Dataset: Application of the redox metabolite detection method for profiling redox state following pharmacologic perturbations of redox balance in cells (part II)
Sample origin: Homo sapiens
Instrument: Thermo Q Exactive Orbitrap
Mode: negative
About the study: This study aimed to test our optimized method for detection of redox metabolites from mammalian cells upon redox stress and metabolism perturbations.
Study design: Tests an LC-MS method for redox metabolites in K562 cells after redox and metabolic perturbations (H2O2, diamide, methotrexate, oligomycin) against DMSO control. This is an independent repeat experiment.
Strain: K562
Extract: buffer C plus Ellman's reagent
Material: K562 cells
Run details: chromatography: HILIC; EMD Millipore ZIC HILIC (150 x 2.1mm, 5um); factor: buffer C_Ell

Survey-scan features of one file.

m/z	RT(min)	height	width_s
573.117	7.35	7.1e5	15
112.988	7.35	5.0e5	9
275.041	7.35	3.5e5	13
229.959	7.35	3.0e5	15
185.969	7.35	1.8e5	17
118.005	7.35	1.7e5	111
265.057	7.35	1.2e5	13
292.083	7.35	1.1e5	10
300.040	7.35	1.1e5	23
185.082	7.35	7.4e4	93
608.162	7.35	7.1e4	14
201.041	7.35	6.4e4	17
287.052	7.35	6.2e4	7
179.002	7.35	6.1e4	9
396.971	7.35	5.9e4	9
265.148	7.35	5.9e4	24
350.078	7.37	1.7e5	11
344.987	7.37	1.1e5	11
293.052	7.37	8.8e4	14
405.105	7.39	5.5e5	16
394.077	7.39	2.2e5	15
393.151	7.39	1.8e5	12
215.020	7.39	1.7e5	13
392.061	7.39	1.3e5	16
332.136	7.39	1.2e5	10
360.106	7.39	1.1e5	11
286.556	7.39	1.1e5	14
421.117	7.39	1.0e5	10
119.050	7.39	9.4e4	15
212.076	7.39	9.2e4	15
317.975	7.39	8.6e4	9
350.089	7.39	8.5e4	13
180.078	7.39	7.6e4	13
574.002	7.39	7.6e4	11
157.051	7.39	7.3e4	56
199.991	7.39	6.2e4	45
220.047	7.39	6.1e4	6
580.163	7.39	5.9e4	12
196.029	7.39	5.8e4	22
370.946	7.41	1.6e5	15
342.095	7.41	8.6e4	11
354.084	7.43	1.1e6	12
190.094	7.43	1.1e6	15
372.095	7.43	6.8e5	14
168.078	7.43	5.4e5	15
171.030	7.43	4.0e5	19
204.088	7.43	3.8e5	15
586.180	7.43	3.8e5	10
186.087	7.43	3.5e5	13
163.040	7.43	2.7e5	17
332.076	7.43	1.9e5	19
399.098	7.43	1.3e5	12
355.053	7.43	1.1e5	22
189.077	7.43	1.1e5	19
311.116	7.43	1.1e5	10
300.026	7.43	1.0e5	15
361.141	7.43	9.9e4	9
189.091	7.43	9.7e4	13
371.111	7.43	9.3e4	13
789.240	7.43	9.1e4	9
594.212	7.43	7.8e4	14
620.006	7.43	7.1e4	12
155.108	7.43	6.5e4	46
369.085	7.43	6.3e4	11
151.994	7.43	6.0e4	11
174.041	7.43	5.8e4	15
217.083	7.43	5.7e4	11
264.078	7.44	1.6e5	6
265.074	7.46	5.3e5	8
391.155	7.46	3.5e5	14
174.013	7.46	2.1e5	61
305.033	7.46	1.5e5	10
158.003	7.46	1.1e5	13
374.997	7.46	1.0e5	16
180.057	7.46	9.3e4	13
320.076	7.46	9.0e4	14
236.024	7.46	8.1e4	16
218.023	7.46	7.9e4	19
385.129	7.46	7.9e4	10
597.133	7.46	7.3e4	15
595.118	7.46	6.5e4	13
107.050	7.46	5.8e4	19
302.065	7.48	6.5e4	15
219.032	7.50	4.7e5	11
376.066	7.50	2.8e5	22
242.041	7.50	2.3e5	23
218.036	7.50	1.0e5	11
118.015	7.50	8.7e4	61
196.062	7.50	6.9e4	17
356.037	7.50	6.4e4	14
124.988	7.50	6.3e4	48
401.044	7.50	6.3e4	15
118.041	7.50	5.7e4	50
297.047	7.53	5.5e5	15
212.024	7.53	2.4e5	13
341.073	7.53	2.2e5	12
279.036	7.53	1.5e5	13
155.000	7.53	8.0e4	9
107.024	7.53	7.2e4	11
253.003	7.53	6.8e4	8
338.027	7.57	1.0e5	10
393.093	7.57	9.5e4	24
380.048	7.57	7.7e4	35
308.013	7.57	6.2e4	15
130.051	7.57	5.6e4	13
323.063	7.61	1.4e5	23
414.072	7.61	1.1e5	17
135.045	7.61	1.0e5	52
188.940	7.61	6.7e4	15
122.025	7.61	5.7e4	35
341.173	7.63	5.8e4	10
122.968	7.64	1.0e5	20
222.044	7.64	9.6e4	21
283.069	7.68	1.2e5	16
93.035	7.68	1.1e5	117
387.019	7.68	6.7e4	28
222.099	7.71	2.2e5	12
369.008	7.71	6.0e4	11
101.024	7.75	8.4e5	11
259.005	7.75	2.9e5	11
233.031	7.75	1.4e5	16
384.051	7.75	1.4e5	62
293.069	7.75	9.8e4	14
213.002	7.75	6.7e4	37
257.030	7.77	1.1e5	17
111.009	7.79	1.0e6	11
113.024	7.79	7.7e5	9
364.053	7.79	1.7e5	30
360.131	7.79	9.0e4	13
159.067	7.79	8.1e4	30
226.997	7.82	1.0e6	22
85.030	7.82	9.6e5	46
403.556	7.82	8.9e5	13
99.009	7.82	7.8e5	7
175.025	7.82	7.6e5	63
808.124	7.82	6.8e5	15
254.698	7.82	3.6e5	15
379.070	7.82	3.4e5	23
162.041	7.82	2.1e5	52
242.052	7.82	1.5e5	12
371.084	7.82	1.3e5	16
191.039	7.82	1.2e5	35
830.104	7.82	1.1e5	15
259.046	7.82	9.5e4	11
180.060	7.82	9.5e4	17
378.074	7.82	8.0e4	17
114.020	7.82	7.7e4	85
144.111	7.82	7.4e4	98
134.047	7.82	7.3e4	13
417.189	7.82	6.4e4	13
155.000	7.82	6.4e4	20
158.987	7.82	6.2e4	15
347.110	7.84	8.3e4	12
173.093	7.86	9.7e5	13
366.110	7.86	6.6e5	14
215.033	7.86	4.4e5	15
401.058	7.86	2.4e5	91
370.100	7.86	2.0e5	13
253.093	7.86	1.7e5	9
383.115	7.86	1.5e5	13
353.157	7.86	1.3e5	9
365.121	7.86	7.4e4	9
277.033	7.86	7.4e4	15
283.030	7.86	7.3e4	20
234.697	7.86	6.3e4	5
196.029	7.86	5.9e4	15
368.109	7.88	3.2e5	15
130.015	7.90	8.0e5	28
161.046	7.90	5.2e5	20
143.035	7.90	3.9e5	17
353.073	7.90	3.5e5	15
382.064	7.90	2.2e5	16
132.030	7.90	2.0e5	17
217.030	7.90	1.4e5	15
255.032	7.90	1.0e5	12
196.075	7.90	9.6e4	13
137.987	7.90	9.3e4	17
303.036	7.90	8.3e4	17
386.035	7.90	8.0e4	11
284.039	7.90	7.8e4	12
403.062	7.90	6.7e4	20
308.099	7.90	6.5e4	13
261.150	7.90	5.8e4	8
86.033	7.90	5.8e4	33
290.088	7.93	5.7e5	14
153.017	7.93	3.5e5	17
88.004	7.93	3.2e5	35
131.035	7.93	2.5e5	17
95.014	7.93	1.5e5	20
200.068	7.93	1.4e5	15
72.993	7.93	1.1e5	65
125.024	7.93	9.7e4	22
207.034	7.93	8.7e4	43
324.058	7.93	8.2e4	15
315.094	7.95	7.3e5	11
263.041	7.95	6.0e4	19
102.056	7.97	3.4e5	15
135.035	7.97	2.3e5	9
135.026	7.97	1.8e5	9
344.103	7.97	1.2e5	10
357.048	7.97	1.2e5	11
135.024	7.97	1.0e5	15
165.029	7.97	6.7e4	9
356.066	7.97	6.6e4	9
146.082	7.97	6.1e4	33
459.906	7.97	6.0e4	13
375.056	7.97	5.9e4	11
135.072	7.97	5.7e4	11
322.083	7.99	3.8e5	12
111.020	8.00	6.9e5	17
164.039	8.00	5.7e5	13
345.068	8.00	4.1e5	12
137.034	8.00	3.5e5	15
135.025	8.00	2.3e5	11
133.014	8.00	1.8e5	24
293.050	8.00	1.2e5	10
103.999	8.00	1.1e5	111
297.883	8.00	1.1e5	33
157.012	8.00	6.6e4	9
326.073	8.00	6.2e4	13
123.902	8.00	5.6e4	30
331.029	8.02	6.5e4	11
458.903	8.04	2.0e5	47
76.970	8.04	2.0e5	117
243.062	8.04	1.3e5	13
460.901	8.04	1.2e5	26
349.015	8.04	8.7e4	18
365.994	8.06	6.9e5	25
303.059	8.06	1.8e5	15
91.022	8.08	8.2e5	17
122.033	8.08	2.3e5	43
245.115	8.08	1.8e5	12
90.971	8.08	1.8e5	111
185.112	8.08	1.3e5	111
343.089	8.08	1.1e5	12
173.082	8.08	1.1e5	17
325.041	8.08	9.4e4	10
341.038	8.08	7.8e4	10
363.020	8.08	7.6e4	7
319.030	8.08	6.5e4	9
154.015	8.08	5.9e4	48
373.063	8.11	4.2e5	13
351.075	8.11	2.6e5	11
455.081	8.11	1.6e5	10
168.018	8.11	1.5e5	9
201.052	8.11	1.3e5	13
359.025	8.11	1.1e5	10
377.035	8.11	1.1e5	11
315.034	8.11	1.1e5	10
95.980	8.11	1.0e5	115
353.036	8.15	3.1e5	11
377.059	8.15	2.8e5	10
357.033	8.15	2.5e5	10
295.886	8.15	1.7e5	29
363.038	8.15	1.3e5	23
374.058	8.15	1.0e5	9
357.068	8.15	8.9e4	10
528.984	8.15	8.7e4	12
350.078	8.15	6.5e4	12
122.025	8.15	5.6e4	9
349.040	8.17	3.4e5	9
333.069	8.17	6.4e4	7
413.072	8.17	6.3e4	9
211.002	8.18	4.3e5	13
405.008	8.18	2.6e5	12
203.054	8.18	2.4e5	11
321.045	8.18	2.1e5	19
524.987	8.18	1.8e5	10
355.106	8.18	1.4e5	8
337.059	8.18	1.1e5	9
395.045	8.18	8.2e4	4
224.083	8.18	7.1e4	8
378.966	8.18	6.8e4	10
398.006	8.18	6.4e4	8
379.030	8.18	6.1e4	6
367.087	8.18	6.1e4	6
435.055	8.18	5.8e4	11
418.996	8.20	9.1e4	11
324.099	8.22	4.8e5	11
503.006	8.22	4.1e5	10
352.094	8.22	3.0e5	12
309.064	8.22	2.2e5	9
529.000	8.22	2.2e5	6
163.062	8.22	2.1e5	19
334.047	8.22	1.8e5	11
149.046	8.22	1.4e5	11
157.012	8.22	1.2e5	9
475.011	8.22	9.6e4	13
397.009	8.22	8.6e4	17
190.008	8.22	8.5e4	13
496.992	8.22	8.0e4	6
391.001	8.22	7.7e4	9
371.067	8.22	7.7e4	14
317.021	8.22	7.1e4	15
293.050	8.22	7.1e4	6
416.917	8.22	6.9e4	9
110.025	8.22	5.9e4	15
339.058	8.22	5.8e4	12
356.971	8.22	5.7e4	13
563.043	8.24	3.9e5	9
463.013	8.24	2.2e5	10
399.096	8.24	9.3e4	15
335.043	8.26	6.7e5	15
313.024	8.26	6.3e5	5
278.057	8.26	6.3e5	10
341.019	8.26	5.0e5	10
75.009	8.26	4.7e5	41
306.052	8.26	4.2e5	11
197.976	8.26	3.8e5	13
481.024	8.26	3.0e5	11
374.013	8.26	2.8e5	39
369.014	8.26	2.6e5	12
126.968	8.26	2.4e5	15
341.055	8.26	2.0e5	6
228.951	8.26	1.1e5	9
345.068	8.26	1.1e5	6
117.997	8.26	1.1e5	13
295.013	8.26	1.1e5	6
446.991	8.26	9.4e4	11
308.068	8.26	9.1e4	9
345.105	8.26	8.3e4	13
550.060	8.26	7.8e4	21
362.042	8.26	7.2e4	6
623.728	8.26	7.1e4	18
317.109	8.26	7.1e4	11
369.050	8.26	7.0e4	9
244.999	8.26	6.9e4	13
123.902	8.26	6.5e4	11
323.008	8.28	1.1e5	6
372.949	8.28	1.1e5	9
123.999	8.29	6.7e5	17
74.007	8.29	6.6e5	15
138.968	8.29	6.3e5	15
679.961	8.29	2.2e5	15
672.941	8.29	2.0e5	14
260.998	8.29	1.8e5	7
996.955	8.29	1.6e5	13
110.991	8.29	1.6e5	11
125.007	8.29	1.5e5	11
317.016	8.29	1.5e5	13
660.982	8.29	1.4e5	12
235.171	8.29	1.3e5	115
186.957	8.29	1.3e5	11
414.969	8.29	1.1e5	17
492.010	8.29	8.0e4	11
380.089	8.29	7.8e4	19
354.948	8.29	7.8e4	15
507.056	8.29	6.6e4	9
244.011	8.29	6.0e4	9
249.150	8.29	5.7e4	6
639.000	8.31	2.7e5	14
312.994	8.31	6.3e4	9
509.019	8.33	7.3e5	17
154.963	8.33	5.4e5	15
108.004	8.33	4.9e5	17
547.976	8.33	3.4e5	13
198.986	8.33	3.4e5	15
70.557	8.33	2.7e5	13
528.079	8.33	2.5e5	14
680.954	8.33	2.1e5	15
226.001	8.33	2.0e5	13
340.969	8.33	1.9e5	18
508.006	8.33	1.8e5	16
70.556	8.33	1.8e5	13
114.476	8.33	1.8e5	9
79.249	8.33	1.5e5	15
527.029	8.33	1.2e5	15
254.933	8.33	1.1e5	7
140.984	8.33	1.0e5	13
72.999	8.33	9.4e4	11
357.057	8.33	9.3e4	21
277.944	8.33	9.1e4	13
72.998	8.33	8.6e4	15
252.935	8.33	7.9e4	6
279.233	8.33	7.6e4	6
70.668	8.33	7.0e4	9
235.134	8.33	5.8e4	9
309.102	8.33	5.7e4	6
112.988	8.36	9.3e5	11
678.958	8.36	8.8e5	16
80.917	8.36	4.3e5	22
78.919	8.36	4.2e5	21
197.996	8.36	4.1e5	11
197.995	8.36	3.1e5	13
151.994	8.36	1.6e5	17
288.957	8.36	1.4e5	13
694.927	8.36	1.2e5	17
380.987	8.36	1.2e5	21
524.029	8.36	9.7e4	6
419.988	8.36	8.4e4	6
290.991	8.36	7.6e4	6
220.049	8.36	7.6e4	9
696.925	8.36	7.0e4	6
640.996	8.36	5.7e4	13
507.003	8.38	9.1e5	17
353.054	8.38	9.9e4	17
578.950	8.38	8.7e4	15
447.018	8.38	7.4e4	15
381.032	8.40	5.6e5	9
546.959	8.40	3.3e5	17
